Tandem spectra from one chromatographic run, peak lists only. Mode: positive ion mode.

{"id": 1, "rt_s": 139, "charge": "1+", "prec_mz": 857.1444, "MZ": [367.0121, 385.0231, 403.0341, 409.0227, 415.0344, 421.0419, 427.0352, 691.0960, 709.1057, 811.1368], "I": [67, 743, 1000, 242, 187, 66, 209, 83, 93, 265]}

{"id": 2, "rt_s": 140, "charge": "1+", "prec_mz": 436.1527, "MZ": [227.1183, 228.1262, 241.0646, 255.1133, 269.1282, 272.1156, 286.1313, 287.1387, 297.1223, 315.1336], "I": [427, 107, 125, 178, 296, 342, 94, 1000, 104, 797]}

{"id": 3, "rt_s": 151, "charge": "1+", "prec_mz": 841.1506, "MZ": [359.0447, 369.0284, 387.0388, 393.0285, 399.0382, 411.0380, 657.0974, 675.1015, 693.1171, 795.1457], "I": [52, 853, 1000, 272, 224, 147, 132, 142, 63, 213]}

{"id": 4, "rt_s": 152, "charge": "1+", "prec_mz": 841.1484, "MZ": [369.0285, 381.0303, 387.0385, 393.0280, 399.0398, 411.0382, 471.0569, 675.1014, 693.1119, 795.1439], "I": [836, 76, 1000, 335, 200, 177, 85, 78, 196, 267]}

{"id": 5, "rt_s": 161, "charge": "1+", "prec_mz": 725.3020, "MZ": [152.0709, 166.0864, 182.0815, 194.0813, 204.0657, 212.0919, 301.1169, 319.1286, 325.1190, 357.1452], "I": [221, 171, 330, 976, 1000, 846, 77, 72, 185, 82]}

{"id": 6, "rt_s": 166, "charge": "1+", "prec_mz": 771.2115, "MZ": [145.0286, 177.0547, 283.0601, 313.0705, 337.0710, 367.0817, 379.0814, 397.0921, 415.1023, 433.1132], "I": [313, 1000, 376, 704, 285, 139, 122, 109, 182, 161]}

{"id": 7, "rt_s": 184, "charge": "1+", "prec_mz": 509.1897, "MZ": [98.9754, 143.0020, 158.9964, 170.9965, 219.0186, 237.0283, 331.1435, 349.1536, 463.1854], "I": [68, 27, 31, 25, 135, 91, 305, 456, 1000]}

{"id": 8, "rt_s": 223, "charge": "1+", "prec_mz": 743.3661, "MZ": [115.0665, 115.1185, 351.1430, 668.3179, 683.3403, 743.3700], "I": [31, 33, 160, 40, 1000, 532]}

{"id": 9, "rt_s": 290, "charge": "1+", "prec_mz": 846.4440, "MZ": [107.0853, 119.0856, 135.0804, 415.2120], "I": [59, 1000, 266, 120]}

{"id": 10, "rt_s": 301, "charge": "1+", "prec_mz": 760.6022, "MZ": [86.0965, 95.0856, 97.1011, 124.9999, 184.0734, 571.4725], "I": [111, 20, 21, 54, 1000, 127]}

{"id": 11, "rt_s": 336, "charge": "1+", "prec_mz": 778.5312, "MZ": [86.0966, 125.0000, 137.0598, 184.0735, 231.1748, 249.1849, 277.1798, 295.1905, 589.4471, 621.4735], "I": [116, 58, 143, 1000, 44, 35, 183, 51, 249, 78]}

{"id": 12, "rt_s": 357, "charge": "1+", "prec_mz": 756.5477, "MZ": [81.0700, 86.0966, 95.0858, 124.9999, 184.0735, 331.2652, 332.2675, 599.5036, 644.5374], "I": [21, 107, 24, 27, 1000, 53, 30, 115, 22]}

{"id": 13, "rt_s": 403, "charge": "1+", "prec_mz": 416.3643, "MZ": [123.0805, 150.0677, 151.0755, 152.0829, 164.0834, 177.0911, 178.0946, 191.1067, 205.1226, 416.3651], "I": [27, 216, 1000, 97, 45, 66, 27, 262, 35, 768]}

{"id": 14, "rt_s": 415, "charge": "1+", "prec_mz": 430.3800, "MZ": [163.1125, 164.0835, 164.1145, 165.0912, 166.0951, 205.1223, 430.3805], "I": [21, 353, 20, 1000, 68, 122, 862]}

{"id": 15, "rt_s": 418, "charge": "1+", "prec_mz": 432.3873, "MZ": [136.0879, 164.0834, 165.0906, 166.0951, 167.0971, 205.1218, 206.1264, 207.1284, 308.9465, 432.3875], "I": [24, 157, 399, 393, 149, 19, 62, 24, 15, 1000]}

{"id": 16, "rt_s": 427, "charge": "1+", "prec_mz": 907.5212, "MZ": [441.1924, 495.1678, 496.1717, 541.2072, 569.2037, 597.1984, 624.6499, 628.2190, 629.2211, 641.1586], "I": [47, 88, 99, 131, 1000, 129, 23, 174, 338, 24]}

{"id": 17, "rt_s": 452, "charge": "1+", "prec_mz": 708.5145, "MZ": [134.9818, 327.0778, 383.1403, 439.2032, 495.2662, 551.3292, 596.4695, 607.3916, 663.4556], "I": [64, 159, 360, 643, 1000, 452, 99, 391, 279]}

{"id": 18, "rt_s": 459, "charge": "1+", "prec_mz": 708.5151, "MZ": [81.0702, 134.9819, 327.0789, 383.1409, 439.2040, 495.2664, 551.3290, 596.4750, 607.3922, 663.4559], "I": [25, 99, 168, 297, 562, 1000, 505, 124, 462, 274]}

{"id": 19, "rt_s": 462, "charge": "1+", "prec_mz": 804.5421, "MZ": [86.0603, 86.0966, 124.9998, 146.9817, 184.0735, 621.4852, 745.4761, 804.5421], "I": [21, 175, 51, 141, 1000, 78, 46, 75]}

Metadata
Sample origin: Cucumis melo
Mass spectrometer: Q Exactive
Run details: material: leaf 3; treatment: uninoculated control
Project: bacterized plants
Accession: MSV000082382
